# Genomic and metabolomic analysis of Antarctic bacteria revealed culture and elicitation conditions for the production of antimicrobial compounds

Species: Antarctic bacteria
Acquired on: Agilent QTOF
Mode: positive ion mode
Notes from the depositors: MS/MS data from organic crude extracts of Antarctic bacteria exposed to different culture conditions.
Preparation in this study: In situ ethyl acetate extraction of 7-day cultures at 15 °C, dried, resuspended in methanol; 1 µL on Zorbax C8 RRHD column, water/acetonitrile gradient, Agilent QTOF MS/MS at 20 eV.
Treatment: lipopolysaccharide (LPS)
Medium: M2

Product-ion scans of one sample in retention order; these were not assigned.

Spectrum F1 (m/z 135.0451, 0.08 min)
50.018 5
51.023 21
51.941 9
53.936 5
55.934 100
63.946 12
65.061 3
67.925 4
80.050 5

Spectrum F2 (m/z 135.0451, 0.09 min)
50.013 3
51.024 16
51.939 14
53.939 13
55.934 100
56.967 7
63.021 6
63.944 4
65.010 6
89.032 4
109.904 2

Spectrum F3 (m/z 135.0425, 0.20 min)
51.941 10
55.935 100
60.989 7
61.010 3
63.021 12
63.942 15
81.936 13

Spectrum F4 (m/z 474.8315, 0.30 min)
84.960 100
96.927 14
124.090 2
140.916 70
158.926 4

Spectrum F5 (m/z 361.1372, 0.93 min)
53.026 9
55.006 8
57.021 10
61.014 6
69.018 22
85.005 8
98.977 6
103.003 7
103.032 6
107.025 10
118.048 6
127.025 34
128.024 24
150.045 5
153.024 11
154.031 100
155.032 29
176.999 6
179.021 9
180.028 14
181.034 74
182.038 18

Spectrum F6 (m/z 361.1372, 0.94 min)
53.028 11
57.023 17
61.016 14
69.021 11
70.052 6
81.019 6
81.053 10
85.011 15
99.996 7
127.030 19
128.034 6
129.023 6
133.047 5
142.011 7
153.024 6
154.035 100
155.036 15
179.023 8
181.040 25
182.051 8
183.048 6
184.069 6

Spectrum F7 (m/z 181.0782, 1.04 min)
51.017 100
52.010 13
53.033 10
63.014 47
70.057 32
75.013 37
76.011 16
77.029 76
78.034 14
87.013 23
89.027 33
90.035 17
94.051 13
99.002 15
101.026 12
102.024 25
103.040 9
125.026 11
126.031 22
127.037 11
128.037 11
152.043 9

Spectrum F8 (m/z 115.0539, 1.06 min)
50.009 23
55.928 10
56.042 8
56.937 13
58.059 32
59.922 4
61.000 93
62.008 100
63.015 77
73.000 25
74.005 72
84.997 14
86.004 19
86.998 10
89.030 15

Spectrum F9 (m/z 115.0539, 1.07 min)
50.008 51
51.015 16
55.926 5
56.044 8
57.930 10
58.058 32
59.923 4
60.999 68
62.007 100
63.015 50
73.001 13
74.006 38
83.994 19
84.997 5
86.004 10

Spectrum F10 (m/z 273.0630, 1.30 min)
53.037 19
65.037 36
69.057 10
77.037 100
91.051 40
93.052 14
100.018 12
115.052 34
126.048 42
127.053 60
128.053 29
130.047 9
131.064 29
140.046 16
141.068 11
143.074 10
145.093 11
153.067 19
154.066 13
167.069 24
179.066 9
205.073 20

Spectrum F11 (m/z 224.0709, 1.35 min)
51.016 100
55.047 6
58.986 11
64.010 7
65.030 30
66.025 15
67.031 7
68.040 7
74.007 10
77.029 28
78.032 9
89.026 17
91.043 23
93.043 19
94.053 14
102.031 11
104.036 9
115.040 19
118.047 7
128.033 11
153.046 13
166.042 7

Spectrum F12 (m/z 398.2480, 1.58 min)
56.049 92
58.065 74
67.055 75
68.996 73
70.063 48
77.039 51
78.044 60
79.052 100
91.055 52
97.967 80
99.045 46
105.068 60
114.058 68
130.064 57
140.044 53
166.068 63
168.073 66
169.076 58
186.089 45
209.100 65
239.056 52
279.091 46
